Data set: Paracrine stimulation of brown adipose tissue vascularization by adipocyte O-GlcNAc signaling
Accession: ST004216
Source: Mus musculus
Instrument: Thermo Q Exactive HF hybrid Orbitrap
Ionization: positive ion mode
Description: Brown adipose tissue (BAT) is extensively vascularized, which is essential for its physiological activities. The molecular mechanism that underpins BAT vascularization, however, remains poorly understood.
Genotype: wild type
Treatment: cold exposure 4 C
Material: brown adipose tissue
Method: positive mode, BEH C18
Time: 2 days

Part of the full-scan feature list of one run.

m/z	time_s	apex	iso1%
131.0926	590	1.3e6	-
136.5865	590	1.2e6	-
289.6486	590	8.8e5	31
136.5882	590	8.2e5	-
535.8575	590	7.0e5	-
292.2609	590	5.7e5	-
131.3419	590	4.9e5	-
290.6679	590	4.5e5	-
129.0912	590	4.0e5	-
131.3435	590	3.8e5	-
614.3407	590	3.3e5	-
596.5985	590	3.2e5	-
446.7908	590	9.5e5	-
224.1858	590	8.3e5	-
504.3068	591	1.8e6	-
385.1825	591	1.3e6	23
281.6626	591	1.2e6	21
369.2100	591	1.1e6	-
163.1330	591	5.5e5	-
384.1855	591	4.4e5	-
369.2189	591	4.0e5	-
245.1748	591	3.6e5	-
400.7594	591	5.1e5	-
375.2270	591	4.4e5	-
406.3292	591	3.4e5	-
432.2773	592	1.4e6	-
269.2475	592	8.1e5	-
550.3877	592	7.6e5	-
591.4965	592	7.2e5	38
241.1775	592	6.0e5	-
318.2766	592	5.6e5	-
322.1697	592	5.2e5	-
355.1930	592	4.8e5	-
572.3690	592	4.7e5	-
325.1671	592	4.4e5	-
366.1939	592	3.5e5	-
307.1943	593	1.9e6	18
323.1667	593	1.1e6	-
296.2947	593	1.1e6	22
339.2205	593	4.3e5	-
129.9799	593	3.6e5	-
141.9588	593	4.8e6	-
242.2116	593	4.1e6	-
250.1778	593	1.9e6	13
143.9592	593	1.8e6	-
221.1752	593	1.0e6	-
134.9588	593	1.0e6	-
119.0191	593	9.4e5	-
118.9792	593	6.6e5	-
793.6279	593	5.6e5	-
349.2711	593	5.3e5	-
243.1956	593	4.6e5	-
198.1855	593	4.6e5	-
431.3845	593	4.2e5	-
362.3029	593	4.0e5	-
220.1673	593	3.8e5	-
177.9809	593	3.7e5	-
106.9639	593	3.7e5	-
136.9543	593	3.6e5	-
213.1675	593	3.3e5	-
647.5700	594	9.6e5	38
424.2825	594	7.2e5	-
625.5878	594	4.5e5	-
132.9832	594	3.5e5	-
329.2326	594	1.8e6	16
367.2817	594	1.7e6	-
360.1854	594	1.6e6	20
125.9864	594	5.8e5	-
359.1871	594	3.5e5	-
361.1824	595	4.6e6	20
345.2100	595	4.5e6	22
324.2896	595	3.0e6	22
351.2268	595	1.2e6	17
365.1783	595	6.4e5	-
113.9638	595	3.8e5	-
337.2713	595	1.3e6	20
166.9851	595	7.0e5	-
159.9693	595	6.7e5	-
176.9847	595	6.2e5	-
99.9353	595	4.5e5	-
116.9860	596	5.2e6	-
141.9588	596	4.9e6	-
132.9584	596	3.2e6	-
131.9615	596	2.2e6	-
101.0085	596	2.1e6	-
133.0347	596	2.0e6	13
140.9619	596	1.7e6	-
161.0123	596	1.6e6	-
175.9854	596	1.0e6	-
173.9850	596	9.7e5	-
97.9689	596	8.8e5	-
130.9877	596	7.9e5	-
334.3104	596	7.8e5	20
98.9615	596	7.8e5	-
145.9546	596	6.6e5	-
149.0124	596	6.6e5	-
134.9966	596	6.2e5	-
88.9685	596	5.0e5	-
115.0367	596	5.0e5	-
163.9877	596	4.8e5	-
177.0072	596	4.8e5	-
104.9635	596	3.8e5	-
184.9858	596	3.2e5	-
379.2607	597	1.5e6	-
374.3053	597	1.2e6	-
350.3028	597	9.8e5	-
328.3209	597	8.0e5	-
356.2923	597	7.4e5	-
357.2786	597	6.1e5	-
393.2976	597	5.2e5	-
278.2454	598	4.0e6	17
466.3295	598	3.8e6	24
301.2113	598	2.1e6	-
360.3237	598	1.4e6	-
256.0403	598	1.1e6	14
379.2818	598	9.3e5	-
341.1999	598	8.6e5	-
457.2564	598	5.5e5	-
90.9768	598	5.5e5	-
488.3116	598	4.9e5	-
435.2742	598	4.9e5	-
507.2465	598	4.3e5	-
203.0317	598	3.9e5	-
336.2209	598	3.7e5	-
234.0584	598	3.3e5	-
295.1943	598	5.1e6	17
327.2205	598	4.1e6	19
343.1929	598	3.9e6	18
302.2454	598	3.3e6	18
352.2457	598	2.5e6	-
313.2048	598	2.1e6	16
352.1932	598	2.0e6	21
311.1667	598	1.8e6	18
551.4356	598	1.7e6	37
210.1103	598	1.6e6	11
347.1252	598	1.5e6	27
343.2691	598	1.4e6	16
342.1960	598	1.3e6	17
538.3877	598	1.2e6	-
290.3029	598	1.1e6	-
310.1697	598	1.1e6	-
375.2193	598	8.9e5	-
384.2195	598	8.8e5	-
560.3688	598	7.9e5	-
317.3048	598	6.8e5	-
363.2868	598	6.2e5	-
351.1962	598	5.8e5	-
321.2425	598	5.8e5	-
329.1773	598	5.5e5	-
361.2798	598	5.1e5	-
814.6324	598	5.0e5	-
386.2198	598	4.9e5	-
375.2954	598	4.7e5	-
836.6137	598	4.4e5	-
347.1886	598	3.9e5	-
315.1624	598	3.9e5	-
189.0160	598	3.6e5	-
345.2311	598	3.5e5	-
163.0755	598	3.2e5	-
339.2867	599	3.6e6	24
279.1016	599	2.3e6	-
279.1591	599	2.0e6	-
301.1410	599	1.8e6	18
322.2504	599	1.3e6	-
266.1727	599	1.2e6	-
71.0724	599	1.1e6	-
296.2194	599	9.1e5	-
240.1571	599	8.1e5	-
71.0731	599	7.5e5	-
131.1069	599	7.2e5	-
76.5678	599	7.0e5	-
455.3345	599	6.6e5	-
587.5492	599	6.0e5	-
208.1627	599	5.7e5	-
194.1154	599	5.6e5	-
76.5685	599	5.0e5	-
271.2632	599	4.9e5	-
329.3525	599	4.7e5	-
267.1566	599	4.2e5	-
566.5704	599	3.9e5	-
253.1410	599	3.4e5	-
113.0962	599	3.3e5	-
563.2656	600	4.6e5	-
361.3271	600	4.4e5	-
288.2872	600	4.0e5	-
487.2812	600	3.3e5	-
603.4667	600	4.5e6	35
355.2606	600	4.1e6	26
327.2269	600	3.3e6	19
305.2451	600	3.2e6	16
350.3052	600	3.1e6	19
186.1491	600	1.1e6	-
333.2792	600	1.1e6	-
593.5989	600	9.7e5	-
300.2897	600	9.1e5	-
643.5275	600	8.6e5	45
368.2117	600	8.0e5	-
618.4415	600	7.7e5	-
132.1021	600	4.7e5	-
173.1368	600	4.0e5	-
279.2319	600	3.6e5	-
348.2662	601	3.9e6	25
337.2586	601	3.6e6	24
77.5763	601	3.4e6	-
265.2526	601	3.4e6	21
336.1853	601	3.3e6	21
106.0864	601	3.2e6	5
316.3183	601	3.1e6	19
369.2087	601	3.0e6	21
293.2838	601	2.6e6	17
380.2094	601	2.6e6	23
355.3681	601	2.5e6	22
339.2204	601	2.3e6	18
641.5958	601	2.3e6	50
77.5770	601	2.2e6	-
353.2362	601	2.1e6	20
378.2091	601	1.8e6	22
83.0717	601	1.8e6	-
206.1390	601	1.7e6	-
365.3025	601	1.6e6	-
355.1929	601	1.5e6	16
612.5561	601	1.5e6	44
619.4378	601	1.4e6	45
83.0725	601	1.2e6	-
367.2155	601	1.1e6	31
463.2822	601	1.1e6	-
591.5829	601	1.1e6	43
341.1782	601	1.1e6	-
485.2643	601	9.2e5	26
368.2008	601	7.0e5	-
630.5136	601	7.0e5	-
77.8271	601	6.9e5	-
305.2326	601	6.7e5	-
77.8278	601	5.0e5	-
247.2421	601	4.9e5	-
335.1871	601	4.9e5	-
155.1068	601	4.7e5	-
377.2120	601	4.5e5	-
148.0970	601	4.1e5	-
297.2787	601	3.9e5	-
83.3226	601	3.9e5	-
128.0707	601	3.9e5	-
136.0620	601	3.8e5	-
178.1076	601	3.8e5	-
130.0865	601	3.6e5	-
617.5114	601	3.6e6	38
259.2461	601	9.3e5	-
375.2505	601	8.1e5	-
220.1545	601	6.6e5	-
370.2951	601	6.6e5	-
296.2584	601	5.4e5	-
391.2842	602	3.2e6	23
690.6004	602	2.6e6	44
149.0235	602	2.6e6	9
345.2399	602	2.5e6	25
365.3236	602	2.2e6	-
413.2662	602	1.7e6	33
95.3238	602	1.3e6	-
404.3734	602	1.0e6	-
679.5183	602	6.7e5	47
353.2492	602	5.4e5	-
344.2278	602	4.5e5	-
449.2851	602	4.1e5	-
98.0966	602	3.9e5	-
397.2714	603	5.2e6	21
207.1593	603	4.9e6	-
267.2682	603	2.4e6	21
95.3229	603	1.8e6	-
393.2975	603	1.2e6	-
378.2892	603	1.1e6	-
325.1434	603	1.1e6	-
371.3154	603	9.8e5	-
388.3421	603	5.1e5	-
285.2788	603	4.8e5	-
695.4904	603	4.3e5	-
89.8275	603	4.0e5	-
365.1359	603	3.8e5	-
519.4179	603	3.3e5	-
443.2681	603	8.6e5	-
256.2271	604	5.2e5	-
237.1612	604	4.4e5	-
208.1404	604	4.3e5	-
132.9584	604	3.8e6	-
407.3132	605	5.9e5	-
336.3260	605	4.5e6	22
358.3080	605	3.4e6	-
347.2256	605	3.0e6	20
363.1981	605	2.7e6	19
362.2011	605	9.3e5	-
353.2427	605	9.3e5	-
331.2481	605	7.4e5	-
309.2787	605	6.1e5	-
376.3209	605	4.4e5	-
367.1940	605	4.2e5	-
331.2605	605	3.4e5	-
489.3136	606	6.1e5	-
351.2891	606	5.8e5	-
511.2955	606	3.4e5	-
319.1943	607	3.5e5	-
125.9864	608	8.9e5	-
317.2450	608	4.8e5	-
436.3212	609	2.3e6	31
335.2258	609	1.1e6	-
351.1981	609	6.1e5	19
324.3260	609	3.5e5	-
350.2011	609	3.4e5	-
638.5722	611	7.6e5	44
643.5276	611	1.7e6	41
365.3026	612	3.5e5	-
298.3104	613	1.7e6	21
320.2923	613	6.6e5	-
184.9858	613	4.0e5	-
161.0123	614	3.4e6	-
334.3080	616	3.9e6	18
323.2256	616	2.6e6	19
371.2242	616	1.3e6	-
169.1201	616	9.4e5	-
339.1980	616	7.4e5	-
329.2426	616	6.3e5	-
370.2274	616	5.1e5	-
338.2012	616	5.0e5	-
371.3005	616	4.6e5	-
341.1984	616	3.4e5	-
355.2519	616	1.4e6	21
380.2246	616	6.1e5	-
241.1775	616	5.6e5	-
341.2362	616	5.6e5	28
367.3183	616	5.1e5	-
140.0684	616	4.4e5	-
499.2754	617	3.0e6	24
494.3200	617	2.4e6	29
419.3159	617	3.7e5	-
477.2933	617	1.2e6	28
522.3516	617	4.9e5	-
836.6087	617	3.8e5	-
207.1593	618	4.7e6	-
697.6581	618	2.2e6	48
376.2976	618	1.4e6	29
84.5840	618	9.1e5	-
84.5848	618	6.6e5	-
619.6138	618	6.1e5	43
365.2899	618	5.8e5	-
344.3498	618	5.3e5	-
90.0795	618	5.1e5	-
321.3151	618	4.9e5	-
209.0520	618	4.6e5	-
90.0804	618	3.8e5	-
349.2413	619	2.7e6	21
383.3996	619	2.1e6	25
365.2137	619	2.1e6	18
422.2943	619	8.7e5	24
364.2167	619	8.4e5	-
355.2584	619	5.2e5	-
188.6482	619	4.9e5	-
438.2665	619	4.3e5	-
369.3839	619	3.9e5	-
408.2407	619	3.5e5	-
311.2945	619	3.2e5	-
381.2676	619	3.2e5	-
217.1048	619	9.9e5	11
409.3289	620	1.6e6	20
643.5275	620	8.2e5	40
648.4627	621	4.0e5	-
638.5723	621	3.3e5	-
125.9864	622	1.1e6	-
379.3182	622	3.9e5	-
647.4592	623	8.0e5	-
161.0123	625	3.7e6	-
125.9864	625	1.0e6	-
90.9768	626	3.5e5	-
675.4228	628	4.8e5	-
149.0963	628	3.3e5	-
670.4685	629	1.5e6	41
101.0085	630	4.2e6	-
320.2349	630	3.5e5	-
161.0123	631	4.2e6	-
99.0418	631	3.5e5	-
88.0758	632	1.1e6	-
145.0473	632	5.4e5	-
131.9616	633	4.3e6	-
102.0996	633	1.1e6	-
125.9864	633	1.0e6	-
172.0946	634	3.5e6	-
536.1664	634	8.9e5	34
115.0368	634	1.2e6	-
255.2683	634	4.2e5	-
157.0838	637	6.6e5	-
340.3573	637	1.7e6	27
362.3393	637	8.8e5	-
134.9966	638	1.5e6	-
429.3729	638	1.0e6	30
366.3730	639	1.9e6	22
388.3550	639	1.1e6	23
469.3657	639	7.6e5	36
161.0123	642	4.4e6	-
228.1208	642	4.2e5	-
90.0915	643	2.3e6	-
463.2823	643	6.7e5	-
593.5987	643	6.3e5	35
615.5799	643	4.6e5	52
